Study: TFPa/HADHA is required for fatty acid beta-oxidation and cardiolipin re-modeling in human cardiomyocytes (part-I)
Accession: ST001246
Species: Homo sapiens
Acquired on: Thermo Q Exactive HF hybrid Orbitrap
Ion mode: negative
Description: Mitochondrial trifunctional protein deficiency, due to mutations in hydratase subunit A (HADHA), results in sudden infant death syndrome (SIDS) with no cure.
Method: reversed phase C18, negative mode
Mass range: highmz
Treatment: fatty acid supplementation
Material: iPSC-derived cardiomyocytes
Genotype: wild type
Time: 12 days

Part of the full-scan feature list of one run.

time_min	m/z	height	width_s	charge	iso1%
5.18	1255.7894	3.2e4	3	1	73
5.18	1553.1001	2.9e4	2	-	-
5.18	1529.1389	2.1e4	2	-	-
5.18	1554.1521	1.2e5	2	1	101
5.18	1544.1313	5.7e4	2	1	70
5.18	1543.1485	4.8e4	2	-	-
5.18	1464.8959	2.2e4	2	1	86
5.18	1683.1861	2.1e4	2	1	101
5.20	1575.0989	4.0e4	2	-	-
5.20	1616.1222	1.7e4	1	-	-
5.20	1535.0401	4.0e4	2	1	82
5.20	1549.0720	2.5e4	1	-	-
5.21	1480.0738	5.3e4	2	1	123
5.21	1640.1084	3.7e4	3	1	51
5.21	1738.7124	3.1e4	3	-	-
5.21	1550.0069	2.8e4	2	1	99
5.21	1504.0662	2.1e4	2	-	-
5.21	1586.0689	1.7e4	1	-	-
5.21	1562.0744	1.0e5	4	1	97
5.21	1598.1183	3.9e4	1	1	93
5.21	1487.0323	2.5e4	3	-	-
5.21	1639.1133	1.8e4	2	-	-
5.22	1543.9971	5.2e4	3	1	102
5.22	1443.0904	4.2e4	4	-	-
5.22	1293.8651	3.0e4	3	1	120
5.22	1436.0948	3.0e4	1	-	-
5.22	1370.9761	2.4e4	2	1	98
5.22	1308.8345	2.2e4	1	-	-
5.23	1397.0043	1.3e5	4	1	77
5.23	1446.8650	1.2e5	2	-	-
5.23	1496.0597	9.7e4	2	1	98
5.23	1396.0103	9.5e4	3	-	-
5.23	1613.1689	8.8e4	3	1	60
5.23	1440.0846	8.5e4	4	1	133
5.23	1582.1282	6.3e4	1	-	-
5.23	1558.2055	4.2e4	2	-	-
5.23	1647.2063	4.0e4	1	-	-
5.23	1343.8132	3.4e4	2	1	59
5.23	1252.7944	3.0e4	2	-	-
5.23	1221.8264	8.1e4	4	-	-
5.23	1520.1209	8.1e4	3	1	46
5.23	1335.9104	7.0e4	4	1	105
5.23	1446.3081	6.2e4	2	1	84
5.23	1445.7586	5.8e4	2	-	-
5.23	1485.1366	4.8e4	3	-	-
5.23	1715.6759	3.9e4	1	2	166
5.23	1738.2206	3.5e4	2	-	-
5.23	1445.0294	8.1e4	3	-	-
5.23	1993.4088	5.8e4	3	1	76
5.23	1260.0212	4.6e4	3	1	86
5.23	1278.8102	3.1e4	4	-	-
5.23	1444.0913	2.6e4	3	-	-
5.24	1959.3238	8.8e4	3	1	94
5.24	1246.8563	6.3e4	4	1	98
5.24	1557.1952	4.5e4	2	-	-
5.24	1989.3484	4.5e4	3	-	-
5.24	1484.1429	8.7e4	4	-	-
5.24	1222.8267	6.6e4	3	1	53
5.24	1719.2216	5.1e4	2	2	187
5.24	1251.7929	3.7e4	3	-	-
5.24	1426.0351	3.5e4	2	-	-
5.24	1360.9385	3.3e4	3	-	-
5.24	1626.9402	1.7e4	4	-	-
5.25	1431.0202	4.2e4	4	1	72
5.25	1379.9928	3.1e4	2	-	-
5.25	1583.2181	1.3e5	3	1	90
5.25	1245.0236	1.2e5	3	1	80
5.25	1537.1025	4.7e4	4	-	-
5.25	1293.0561	3.6e4	2	-	-
5.25	1460.0503	3.6e4	2	1	108
5.26	1467.1032	1.2e5	4	-	-
5.26	1483.1396	1.2e5	3	-	-
5.26	1496.0318	9.4e4	2	-	-
5.26	1992.4122	5.0e4	3	-	-
5.26	1506.1925	4.4e4	3	1	119
5.26	1968.4026	2.7e4	2	-	-
5.26	1292.0539	2.7e4	3	-	-
5.26	1472.2667	6.4e4	2	1	91
5.26	1634.1691	3.1e4	2	-	-
5.26	1729.1843	2.4e4	2	-	-
5.26	1734.2334	2.4e4	1	-	-
5.27	1486.0606	2.1e4	1	1	138
5.27	1733.7351	4.3e4	2	-	-
5.27	1585.2077	8.1e4	3	-	-
5.27	1662.2048	4.6e4	2	1	93
5.27	1615.1042	3.4e4	3	-	-
5.27	1624.1427	3.3e4	1	-	-
5.27	1546.1344	2.8e4	1	-	-
5.27	1635.1704	2.6e4	2	1	153
5.27	1570.0165	2.2e4	1	-	-
5.28	1586.1865	6.9e4	5	-	-
5.28	1497.1410	6.4e4	3	-	-
5.28	1640.1198	2.8e4	2	1	155
5.28	1571.1752	1.1e5	3	1	84
5.28	1678.2022	6.5e4	3	1	115
5.28	1650.1676	6.4e4	3	1	114
5.28	1638.1815	6.3e4	2	1	99
5.28	1588.0904	3.2e4	2	1	106
5.28	1665.1963	2.9e4	2	-	-
5.28	1424.0243	7.3e4	6	1	62
5.28	1526.0864	6.2e4	2	-	-
5.28	1614.1003	3.7e4	3	-	-
5.28	1523.0664	3.6e4	1	-	-
5.28	1209.7360	3.6e4	2	1	78
5.28	1616.1201	2.8e4	3	-	-
5.28	1625.1492	2.5e4	3	-	-
5.28	1505.1462	2.3e4	1	-	-
5.28	1318.0623	2.3e4	2	1	100
5.28	1364.9367	1.9e4	4	-	-
5.28	1530.1033	1.7e4	2	-	-
5.29	1613.0882	2.2e4	2	-	-
5.29	1596.0260	2.1e4	2	1	84
5.29	1395.0651	1.3e5	2	1	89
5.29	1271.0405	1.1e5	3	1	89
5.29	1423.0270	8.9e4	8	-	-
5.29	1519.0765	8.9e4	1	-	-
5.29	1498.2889	8.5e4	2	1	101
5.29	1497.8372	7.8e4	2	1	102
5.29	1563.1419	6.1e4	3	-	-
5.29	1248.8498	4.1e4	3	1	60
5.29	1498.3526	3.4e4	2	2	231
5.29	1568.1266	2.5e4	3	1	113
5.29	1996.3773	2.3e4	1	1	42
5.29	1617.1236	2.0e4	3	-	-
5.29	1970.3631	1.9e4	2	-	-
5.29	1613.1966	1.8e4	2	-	-
5.30	1510.1572	1.3e5	2	1	52
5.30	1588.1635	9.7e4	3	1	91
5.30	1584.1366	8.3e4	4	-	-
5.30	1361.9288	6.9e4	4	1	99
5.30	1272.8693	4.6e4	3	1	88
5.30	1319.8827	3.2e4	4	1	101
5.30	1546.0933	2.9e4	2	1	104
5.30	1387.9578	2.8e4	2	1	50
5.30	1606.1773	2.7e4	2	-	-
5.30	1552.0931	2.7e4	3	-	-
5.30	1498.7767	2.4e4	2	-	-
5.30	1287.8301	2.2e4	4	-	-
5.30	1279.9959	2.0e4	6	-	-
5.30	1583.1194	1.9e4	2	-	-
5.30	1345.9109	1.9e4	2	1	46
5.30	1434.9691	1.7e4	2	-	-
5.31	1482.8718	2.9e4	3	-	-
5.31	1386.9546	2.0e4	4	-	-
5.31	1579.9776	1.8e4	7	-	-
5.31	1536.1557	8.5e4	3	1	74
5.31	1482.3107	4.1e4	2	1	95
5.31	1300.0525	1.7e4	2	1	96
5.31	1570.1251	1.7e4	2	-	-
5.32	1348.0768	1.1e5	3	1	83
5.32	1550.0741	4.3e4	3	1	89
5.32	1483.2651	3.3e4	2	-	-
5.32	1641.0844	1.8e4	2	-	-
5.32	1585.1396	8.0e4	4	-	-
5.32	1288.8340	2.1e4	4	-	-
5.32	1286.0399	2.1e4	5	-	-
5.33	1519.1288	2.9e4	2	1	55
5.33	1888.9125	2.3e4	3	-	-
5.33	1887.4072	5.6e4	3	-	-
5.33	1527.3694	2.6e4	3	-	-
5.33	1526.9085	2.3e4	2	-	-
5.33	1861.3928	2.0e4	3	-	-
5.33	1505.0891	4.1e4	3	-	-
5.33	1580.1092	1.7e4	2	1	96
5.34	1516.1173	4.9e4	1	-	-
5.34	1888.4119	3.3e4	3	1	34
5.34	1594.1222	1.2e5	3	1	82
5.34	1562.1687	1.0e5	3	1	69
5.34	1504.0936	9.6e4	3	-	-
5.34	1572.1232	4.6e4	4	1	90
5.34	1615.1720	4.5e4	3	1	52
5.34	1452.0584	2.9e4	3	-	-
5.34	1861.8955	2.6e4	2	2	125
5.34	1886.9073	2.5e4	3	1	181
5.34	1298.0606	2.2e4	4	1	65
5.34	1381.0235	1.9e4	2	1	91
5.34	1684.1297	1.8e4	2	1	88
5.35	1628.1841	1.2e5	3	1	119
5.35	1398.0290	7.1e4	2	1	95
5.35	1422.0292	7.0e4	6	-	-
5.35	1425.0448	4.0e4	3	1	56
5.35	1546.1376	3.5e4	2	1	76
5.35	1453.0972	1.8e4	2	-	-
5.35	1209.7354	1.8e4	2	-	-
5.35	1407.0493	1.7e4	3	1	69
5.35	1620.1381	7.2e4	2	1	94
5.35	1899.9136	2.5e4	2	2	124
5.35	1238.7704	2.4e4	2	1	87
5.36	1634.1536	8.2e4	2	1	90
5.36	1211.7514	3.8e4	3	1	83
5.37	1586.1648	6.3e4	4	1	86
5.37	1221.0254	6.2e4	3	1	84
5.37	1654.1987	5.4e4	2	1	110
5.37	1589.1891	3.2e4	1	1	32
5.37	1925.9266	2.9e4	2	2	123
5.37	1640.1860	1.7e4	2	1	95
5.37	1600.1467	9.2e4	7	1	88
5.37	1557.1282	5.3e4	6	-	-
5.37	1245.0238	2.4e4	3	1	90
5.37	1575.2072	2.4e4	1	1	99
5.37	1646.1543	8.2e4	6	-	-
5.37	1648.1576	4.0e4	6	1	54
5.37	1736.1541	2.6e4	5	-	-
5.38	1548.1213	1.1e5	7	-	-
5.38	1647.1578	9.7e4	6	-	-
5.38	1247.0402	5.0e4	3	1	87
5.38	1274.0558	3.2e4	4	1	38
5.38	1297.0584	1.8e4	3	-	-
5.38	1289.0476	4.4e4	2	1	76
5.39	1939.9388	7.5e4	4	-	-
5.39	1940.4378	7.3e4	3	-	-
5.39	1912.9146	3.7e4	5	-	-
5.39	1578.8566	3.5e4	4	-	-
5.39	1249.0448	1.8e4	3	-	-
5.41	1941.4379	2.0e4	4	-	-
5.41	1487.1132	9.6e4	3	1	28
5.41	1578.4808	4.3e4	3	1	102
5.41	1492.0707	2.2e4	2	1	96
5.41	1563.1566	1.8e4	4	-	-
5.41	1549.1202	1.0e5	7	-	-
5.41	1577.9232	1.0e5	3	2	107
5.41	1504.1300	9.0e4	3	1	90
5.41	1913.4231	8.4e4	3	2	138
5.41	1613.1978	4.4e4	6	-	-
5.41	1507.1390	2.5e4	2	-	-
5.41	1937.9243	1.7e4	2	-	-
5.42	1938.9319	5.9e4	4	2	140
5.42	1940.9445	4.7e4	4	-	-
5.42	1623.1949	2.0e4	4	-	-
5.42	1264.8329	4.0e4	4	1	42
5.42	1352.4450	3.6e4	3	2	121
5.42	1732.2311	3.4e4	3	2	109
5.42	1737.1596	2.7e4	5	-	-
5.42	1479.9837	2.3e4	9	-	-
5.43	1938.4302	2.9e4	3	-	-
5.43	1238.8177	2.0e4	3	-	-
5.43	1589.1926	3.4e4	3	-	-
5.44	1351.9363	2.7e4	3	-	-
5.44	1237.8150	2.5e4	4	-	-
5.45	1450.0841	8.4e4	2	1	86
5.45	1278.0373	5.5e4	3	1	85
5.45	1328.0525	3.5e4	3	1	91
5.45	1963.4413	1.9e4	2	2	118
5.45	1951.9391	1.8e4	2	1	83
5.45	1377.4506	1.8e4	1	1	50
5.45	1710.1870	5.3e4	3	1	107
5.45	1696.1680	3.7e4	3	1	105
5.45	1952.4478	2.1e4	3	-	-
5.46	1238.0342	6.5e4	3	1	45
5.46	1546.1190	4.7e4	3	1	98
5.46	1356.1010	2.4e4	4	1	90
5.46	1977.4513	2.0e4	3	1	75
5.47	1314.0621	5.2e4	4	1	42
5.47	1609.1832	2.2e4	3	-	-
5.47	1594.1832	2.2e4	4	-	-
5.47	1577.1298	1.2e5	4	-	-
5.47	1236.0242	1.0e5	4	1	83
5.47	1261.0277	9.7e4	4	-	-
5.47	1650.1642	4.0e4	5	-	-
5.47	1407.1228	2.9e4	2	1	49
5.47	1516.0748	2.5e4	3	-	-
5.47	1760.2009	2.2e4	3	1	103
5.47	1746.1881	2.2e4	3	1	81
5.47	1976.9475	2.1e4	3	1	109
5.47	1990.4584	2.0e4	3	-	-
5.48	1736.2048	6.0e4	3	1	130
5.48	1574.1327	1.2e5	6	1	97
5.48	1312.0551	1.1e5	4	1	87
5.48	1658.2057	1.0e5	3	1	37
5.48	1667.2012	8.8e4	3	1	36
5.48	1712.2043	8.1e4	6	-	-
5.48	1382.1177	7.0e4	3	1	71
5.48	1722.1874	6.7e4	3	1	109
5.48	1598.1394	6.4e4	5	1	105
5.48	1704.2178	5.5e4	3	1	102
5.48	1518.0857	5.1e4	2	1	79
5.48	1601.2112	4.5e4	2	-	-
5.48	1684.1674	3.8e4	6	1	102
5.48	1542.0884	3.6e4	3	1	89
5.48	1300.0552	3.6e4	4	1	103
5.48	1474.0626	3.4e4	3	-	-
5.48	1406.1193	3.4e4	2	-	-
5.48	1635.1848	3.3e4	3	-	-
5.48	1690.1979	2.9e4	3	1	90
5.48	1651.1726	2.9e4	4	1	81
5.48	1368.1013	2.9e4	2	1	79
5.48	1649.1565	2.6e4	4	-	-
5.48	1715.2031	2.5e4	5	-	-
5.48	1551.2130	2.2e4	5	-	-
5.48	1708.1793	2.2e4	3	1	76
5.49	1699.1918	8.0e4	5	-	-
5.49	1563.1988	3.2e4	3	-	-
5.49	1675.1762	2.0e4	2	1	58
5.50	1627.1728	7.9e4	5	-	-
5.50	1577.2241	5.3e4	3	-	-
5.50	1609.1601	4.8e4	4	1	81
5.50	1583.1481	3.3e4	4	-	-
5.50	1620.2078	3.1e4	5	-	-
5.50	1663.2044	1.9e4	4	-	-
5.50	1979.4642	1.9e4	1	-	-
5.50	1978.9572	1.7e4	4	-	-
5.50	1475.0648	2.7e4	3	-	-
5.51	1672.1726	5.4e4	5	-	-
5.51	1449.1374	5.3e4	2	1	57
5.51	1451.0630	3.3e4	2	-	-
5.51	1594.1029	2.1e4	3	1	94
5.52	1624.1781	8.9e4	4	1	94
5.52	1608.1648	8.7e4	4	-	-
5.52	1612.1905	8.7e4	3	1	87
5.52	1698.1873	8.6e4	5	-	-
5.52	1466.0526	6.5e4	2	1	95
5.52	1452.1320	4.8e4	2	1	91
5.52	1673.1771	4.7e4	6	1	68
5.52	1518.1200	4.1e4	1	-	-
5.52	1520.1441	2.8e4	2	1	64
5.52	1464.0295	2.4e4	2	1	76
5.52	1459.0694	2.3e4	5	-	-
5.52	1611.1703	2.1e4	4	-	-
5.52	1543.1209	2.1e4	1	-	-
5.52	1275.8284	2.1e4	4	1	93
5.52	1689.1808	1.9e4	5	-	-
5.52	1557.0867	1.7e4	2	-	-
5.52	1634.2057	8.3e4	5	-	-
5.52	1249.8142	8.0e4	4	1	86
5.52	1456.0471	7.6e4	3	1	82
5.52	1570.1017	5.1e4	3	1	94
5.52	1496.1082	4.6e4	2	1	66
5.52	1572.2066	2.2e4	4	-	-
5.52	1329.9274	1.8e4	3	1	118
5.52	1706.1955	1.7e4	2	1	103
5.54	1700.1931	4.7e4	5	1	48
5.54	1573.2135	2.2e4	3	-	-
5.54	1454.0563	1.0e5	3	1	87
5.54	1713.2082	8.1e4	5	1	63
5.54	1468.0721	7.9e4	3	1	92
5.54	1531.1342	3.5e4	3	1	35
5.54	1644.2109	3.3e4	3	-	-
5.54	1464.1267	3.0e4	3	1	78
5.54	1539.1476	2.7e4	2	-	-
5.54	1364.0653	1.8e4	3	-	-
5.54	1595.1314	1.7e4	2	-	-
5.55	1658.2250	6.0e4	3	-	-
5.55	1301.0582	1.7e4	3	-	-
5.56	1609.1316	5.6e4	6	-	-
5.56	1620.1076	5.2e4	3	1	113
5.56	1563.1520	7.6e4	3	-	-
5.56	1280.0573	7.0e4	4	1	92
5.56	1552.3677	3.3e4	3	1	92
5.56	1490.0582	2.6e4	5	-	-
5.56	1665.2226	2.0e4	4	-	-
5.56	1710.1180	1.9e4	2	1	96
5.57	1543.0928	4.1e4	3	-	-
5.57	1211.7508	3.3e4	7	-	-
5.57	1337.8927	2.3e4	3	-	-
5.57	1661.1557	1.9e4	6	-	-
5.57	1300.0558	1.8e4	2	-	-
5.57	1281.8112	1.3e5	5	1	71
5.57	1341.8252	8.0e4	4	1	66
5.57	1608.1226	6.0e4	5	-	-
5.57	1501.0981	2.8e4	7	-	-
5.57	1290.8796	2.8e4	4	-	-
5.57	1480.0749	2.8e4	4	1	89
5.58	1413.0776	1.0e5	4	-	-
5.58	1534.3168	7.1e4	3	1	91
5.58	1461.0726	7.1e4	2	1	42
5.58	1611.1408	6.3e4	6	-	-
5.58	1415.0862	6.1e4	3	-	-
5.58	1531.1006	5.6e4	3	-	-
5.58	1379.9294	4.3e4	4	1	112
5.58	1309.8265	2.9e4	4	-	-
5.58	1533.7856	2.4e4	3	2	199
5.58	1541.0974	2.0e4	1	-	-
5.58	1369.8498	1.8e4	1	-	-
5.58	1314.0708	1.8e4	3	-	-
5.58	1452.9823	1.7e4	2	-	-
5.58	1491.0487	4.3e4	5	-	-
5.58	1265.8541	3.8e4	4	1	91
5.58	1291.8825	2.6e4	4	1	51
5.58	1441.0280	2.2e4	7	-	-
5.58	1443.0414	2.0e4	3	-	-
5.59	1212.7536	2.8e4	4	1	61
5.59	1534.3846	2.5e4	3	-	-
5.59	1533.8512	6.8e4	3	1	96
5.59	1540.1031	4.3e4	3	-	-
5.59	1367.8410	3.7e4	5	1	81
5.59	1381.9424	2.7e4	3	-	-
5.59	1327.8111	1.8e4	2	1	75
5.60	1414.0814	8.9e4	4	-	-
5.60	1307.8186	6.7e4	7	1	88
5.60	1303.0661	4.9e4	2	-	-
5.60	1612.1510	3.9e4	5	-	-
5.60	1356.0818	2.7e4	2	1	87
5.60	1416.0869	2.0e4	2	-	-
5.60	1509.0843	1.8e4	2	-	-
5.60	1573.0419	1.7e4	2	-	-
5.61	1510.8600	1.9e4	3	-	-
5.61	1284.8140	1.8e4	1	-	-
5.61	1610.1360	8.2e4	7	-	-
5.61	1632.0415	3.2e4	2	1	126
5.61	1595.2146	3.0e4	3	1	130
